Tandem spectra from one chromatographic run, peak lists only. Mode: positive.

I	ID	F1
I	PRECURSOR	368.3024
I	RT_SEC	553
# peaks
(107.091,147)
(117.956,147)
(140.145,514)
(166.855,514)
(191.175,176)
(222.145,543)
(268.260,720)
(282.286,500)
(299.153,73)
(309.167,588)
(325.324,999)
(333.062,750)

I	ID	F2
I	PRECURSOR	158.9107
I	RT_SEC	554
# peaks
(131.061,184)
(145.078,999)

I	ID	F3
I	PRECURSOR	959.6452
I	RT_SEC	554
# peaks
(116.951,358)
(186.838,367)
(205.981,339)
(226.952,999)
(238.917,339)
(260.879,394)
(281.935,394)
(306.907,348)
(308.866,403)
(348.912,348)
(352.988,449)
(418.726,376)
(594.649,367)
(652.419,376)
(718.803,376)
(728.166,348)
(799.292,403)
(955.577,339)

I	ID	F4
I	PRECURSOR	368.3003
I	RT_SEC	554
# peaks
(119.908,102)
(134.102,876)
(156.979,652)
(232.133,102)
(284.991,754)
(285.959,163)
(324.233,815)
(324.330,999)
(341.256,917)

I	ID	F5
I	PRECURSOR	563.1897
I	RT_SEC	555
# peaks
(158.964,771)
(226.948,803)
(265.966,347)
(282.266,532)
(282.309,554)
(307.172,412)
(324.165,445)
(352.868,489)
(357.158,336)
(439.212,445)
(480.555,564)
(505.316,423)
(542.966,999)
(543.620,369)
(560.294,347)
(561.119,369)
(561.298,347)
(561.389,532)

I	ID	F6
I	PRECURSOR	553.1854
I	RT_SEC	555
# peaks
(128.060,281)
(201.030,238)
(215.066,232)
(217.084,292)
(242.881,238)
(265.023,254)
(268.919,216)
(294.306,216)
(359.834,227)
(366.411,216)
(369.239,330)
(414.806,281)
(489.287,205)
(527.961,200)
(528.292,254)
(550.645,999)
(551.417,216)
(551.638,259)

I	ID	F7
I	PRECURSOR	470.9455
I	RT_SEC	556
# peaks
(109.100,326)
(166.876,250)
(172.112,999)
(184.890,293)
(185.057,54)
(305.136,326)
(331.202,434)
(332.885,423)
(349.252,163)
(354.370,337)
(461.764,261)
(469.249,673)

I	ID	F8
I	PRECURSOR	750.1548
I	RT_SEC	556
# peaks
(226.943,101)
(269.091,88)
(356.336,68)
(387.205,78)
(401.186,97)
(447.144,72)
(631.437,123)
(632.447,86)
(693.346,247)
(694.359,158)
(694.421,68)
(695.349,115)
(696.340,76)
(709.380,999)
(710.384,513)
(711.380,584)
(712.380,161)
(713.379,88)

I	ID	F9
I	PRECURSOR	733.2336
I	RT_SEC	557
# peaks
(235.084,872)
(242.918,999)
(277.018,957)
(282.869,701)
(284.166,765)
(343.020,872)
(375.820,701)
(412.786,786)
(420.864,680)
(434.819,701)
(450.222,765)
(453.178,744)
(460.209,808)
(470.759,765)
(504.745,999)
(505.653,872)
(540.827,680)
(677.445,914)

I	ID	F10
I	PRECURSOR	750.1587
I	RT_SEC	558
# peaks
(170.107,125)
(180.898,98)
(226.120,100)
(299.019,157)
(441.295,149)
(471.147,119)
(521.216,136)
(654.326,153)
(655.321,136)
(693.066,102)
(693.352,219)
(694.363,132)
(695.331,189)
(695.364,127)
(709.374,999)
(710.378,975)
(711.381,712)
(712.389,234)

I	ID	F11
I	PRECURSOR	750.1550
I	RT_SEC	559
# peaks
(134.998,129)
(219.091,160)
(223.827,129)
(334.062,110)
(346.782,113)
(351.060,110)
(403.869,138)
(416.830,138)
(557.602,124)
(618.624,121)
(619.828,132)
(631.420,187)
(654.313,165)
(693.347,171)
(709.379,999)
(710.379,380)
(711.382,649)
(712.376,228)

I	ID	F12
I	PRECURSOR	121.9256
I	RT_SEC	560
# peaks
(106.064,999)
(107.072,434)

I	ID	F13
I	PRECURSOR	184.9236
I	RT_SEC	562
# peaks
(97.970,321)
(98.962,847)
(100.958,633)
(112.957,312)
(114.955,419)
(116.973,598)
(118.966,330)
(126.965,999)
(129.055,812)
(130.947,348)
(132.952,321)
(141.958,312)
(142.980,384)
(143.960,366)
(144.091,490)
(148.984,321)
(157.081,339)
(158.960,410)

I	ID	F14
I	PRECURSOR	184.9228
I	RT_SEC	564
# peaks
(97.966,770)
(98.964,328)
(100.928,426)
(100.959,450)
(101.948,614)
(102.933,377)
(113.962,426)
(115.965,352)
(116.971,999)
(118.966,679)
(126.968,712)
(128.964,434)
(130.953,328)
(137.965,352)
(142.973,369)
(145.949,328)
(148.964,704)
(172.107,344)

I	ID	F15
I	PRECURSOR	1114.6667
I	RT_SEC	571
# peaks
(112.991,147)
(134.119,164)
(138.033,85)
(173.971,80)
(176.025,129)
(177.014,97)
(192.021,127)
(194.035,999)
(194.156,85)
(195.035,157)
(196.031,355)
(197.034,77)
(203.944,75)
(204.033,122)
(243.945,65)
(287.881,169)
(864.814,65)
(991.542,85)

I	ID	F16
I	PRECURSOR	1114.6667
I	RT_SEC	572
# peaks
(96.100,73)
(130.970,61)
(176.024,59)
(193.001,61)
(194.036,999)
(194.791,36)
(195.040,111)
(196.033,352)
(197.042,52)
(206.025,61)
(207.982,45)
(415.791,59)
(430.133,93)
(458.136,57)
(571.644,82)
(804.490,34)
(822.969,46)
(937.493,52)

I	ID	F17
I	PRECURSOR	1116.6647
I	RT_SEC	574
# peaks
(130.959,67)
(132.971,54)
(148.984,78)
(174.008,65)
(176.030,88)
(191.830,67)
(194.035,999)
(195.037,191)
(196.031,318)
(201.148,61)
(204.020,75)
(320.364,88)
(774.688,71)
(910.632,57)
(911.653,111)
(922.043,75)
(1013.916,71)
(1034.783,101)

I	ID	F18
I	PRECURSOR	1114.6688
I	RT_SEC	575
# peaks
(107.962,160)
(121.033,147)
(122.080,137)
(156.964,124)
(190.207,157)
(192.018,98)
(194.034,999)
(194.098,160)
(195.030,157)
(195.843,140)
(196.033,780)
(197.033,150)
(202.995,108)
(666.582,153)
(727.635,95)
(840.234,180)
(993.938,98)
(1089.590,124)

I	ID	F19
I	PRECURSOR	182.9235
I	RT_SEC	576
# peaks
(95.973,326)
(96.972,289)
(97.968,999)
(98.979,340)
(100.932,281)
(101.949,577)
(112.955,363)
(113.961,363)
(118.960,215)
(128.942,326)
(130.966,363)
(137.911,192)
(137.986,281)
(140.950,333)
(141.959,222)
(151.906,185)
(159.971,326)

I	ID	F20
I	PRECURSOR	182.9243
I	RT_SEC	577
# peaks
(97.969,999)
(98.970,421)
(101.951,333)
(108.963,519)
(111.944,392)
(112.955,411)
(114.928,460)
(118.942,401)
(119.940,382)
(126.938,401)
(126.964,431)
(128.943,519)
(136.936,539)
(153.961,450)
(155.060,362)
(158.968,362)
(178.979,401)
(180.016,460)

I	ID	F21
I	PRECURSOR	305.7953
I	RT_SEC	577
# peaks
(100.935,460)
(127.862,390)
(128.872,549)
(141.859,410)
(142.916,470)
(153.873,370)
(172.860,999)
(177.883,480)
(187.854,490)
(190.869,360)
(193.856,470)
(201.795,519)
(208.882,400)
(215.904,350)
(226.896,410)
(238.923,589)
(277.826,440)
(300.984,460)

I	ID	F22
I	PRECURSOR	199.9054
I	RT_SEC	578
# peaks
(106.988,355)
(112.957,451)
(113.962,999)
(115.975,442)
(116.977,375)
(120.950,490)
(128.948,624)
(130.965,403)
(135.950,432)
(138.965,327)
(141.968,384)
(145.943,346)
(157.950,365)
(157.959,355)
(158.870,327)
(158.973,336)
(159.963,471)
(176.955,346)

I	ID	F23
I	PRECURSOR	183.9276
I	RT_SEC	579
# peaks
(96.059,185)
(96.940,219)
(96.976,229)
(97.969,999)
(101.952,234)
(104.962,278)
(112.952,234)
(114.958,200)
(115.978,205)
(116.973,258)
(118.945,185)
(119.943,175)
(128.944,239)
(136.948,244)
(140.950,185)
(141.954,205)
(143.902,200)
(169.084,244)

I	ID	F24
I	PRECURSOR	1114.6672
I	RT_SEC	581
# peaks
(101.003,292)
(149.011,253)
(174.003,279)
(176.027,227)
(177.024,221)
(191.996,260)
(194.033,999)
(195.027,298)
(196.031,285)
(197.028,272)
(204.037,279)
(206.032,337)
(434.478,214)
(457.957,234)
(796.139,305)
(862.855,311)
(1005.737,260)
(1025.011,298)

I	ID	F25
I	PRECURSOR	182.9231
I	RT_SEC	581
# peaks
(97.940,415)
(97.968,999)
(98.959,254)
(100.913,368)
(100.931,377)
(111.973,302)
(112.953,273)
(113.966,320)
(118.943,556)
(122.965,396)
(127.968,519)
(128.946,452)
(136.957,490)
(140.952,320)
(156.060,415)
(157.976,405)

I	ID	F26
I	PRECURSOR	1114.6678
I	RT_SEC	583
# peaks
(101.001,192)
(132.978,127)
(150.993,150)
(162.983,110)
(176.022,175)
(177.030,137)
(192.022,157)
(194.036,999)
(195.044,130)
(196.034,476)
(197.053,99)
(340.290,130)
(696.598,96)
(860.524,157)
(923.778,137)
(942.552,127)
(945.463,106)
(1061.465,168)

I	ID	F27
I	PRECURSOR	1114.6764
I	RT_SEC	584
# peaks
(107.968,260)
(174.005,248)
(174.907,260)
(176.021,207)
(194.034,999)
(195.036,171)
(196.034,893)
(645.508,189)
(751.907,260)
(774.023,213)
(823.517,195)
(825.947,177)
(846.516,219)
(848.614,325)
(863.591,284)
(881.044,219)
(922.036,177)
(924.958,230)

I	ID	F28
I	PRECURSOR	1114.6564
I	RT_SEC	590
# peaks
(113.067,142)
(194.032,999)
(194.211,62)
(195.038,106)
(195.110,153)
(196.030,365)
(202.018,139)
(460.831,91)
(567.287,204)
(787.574,106)
(838.064,106)
(855.915,113)
(894.604,33)
(947.022,95)
(969.540,153)

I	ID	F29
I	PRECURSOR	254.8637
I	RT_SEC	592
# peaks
(134.961,281)
(149.907,318)
(160.921,303)
(163.904,252)
(181.911,599)
(183.911,999)
(183.982,259)
(185.903,252)
(185.933,370)
(194.034,222)
(200.925,355)
(201.902,259)
(207.911,259)
(208.928,414)
(210.100,289)
(216.931,289)
(218.873,311)
(225.145,274)

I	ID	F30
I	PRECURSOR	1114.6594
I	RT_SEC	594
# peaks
(115.037,243)
(176.025,232)
(194.034,999)
(195.036,215)
(196.036,381)
(202.024,171)
(204.032,210)
(213.992,276)
(594.913,171)
(717.694,215)
(747.270,265)
(834.475,121)
(870.648,237)
(898.498,138)
(903.613,182)
(904.899,155)
(960.856,149)
(1003.562,160)

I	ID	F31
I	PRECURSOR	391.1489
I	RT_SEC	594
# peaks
(95.872,385)
(107.968,369)
(115.989,82)
(128.895,213)
(129.069,385)
(149.023,999)
(204.857,221)
(208.980,303)
(222.884,311)
(235.857,410)
(256.918,82)
(292.840,287)
(292.870,344)
(307.864,328)
(320.856,418)
(320.984,360)
(333.877,57)
(359.370,319)

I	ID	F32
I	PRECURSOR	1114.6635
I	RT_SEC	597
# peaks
(114.098,259)
(168.985,238)
(192.032,307)
(194.030,999)
(195.039,272)
(196.030,321)
(196.051,356)
(198.102,307)
(206.024,335)
(217.043,265)
(496.817,335)
(557.293,251)
(751.542,230)
(804.619,321)
(819.558,259)
(824.586,545)
(877.880,300)
(1047.930,238)

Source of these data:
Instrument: maXis
Preparation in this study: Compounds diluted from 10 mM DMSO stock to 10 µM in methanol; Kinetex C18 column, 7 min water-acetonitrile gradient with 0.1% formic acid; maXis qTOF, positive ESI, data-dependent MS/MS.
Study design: Spectral library of NIH Natural Product Library compounds, each acquired as a single pure compound at 10 µM in methanol by LC-MS/MS. There is no biological comparison; the runs serve as reference spectra.
Material: natural product library compound MLS001049111
Method: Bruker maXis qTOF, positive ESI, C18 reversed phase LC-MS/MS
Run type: standard
Project: NIH Natural Products Library
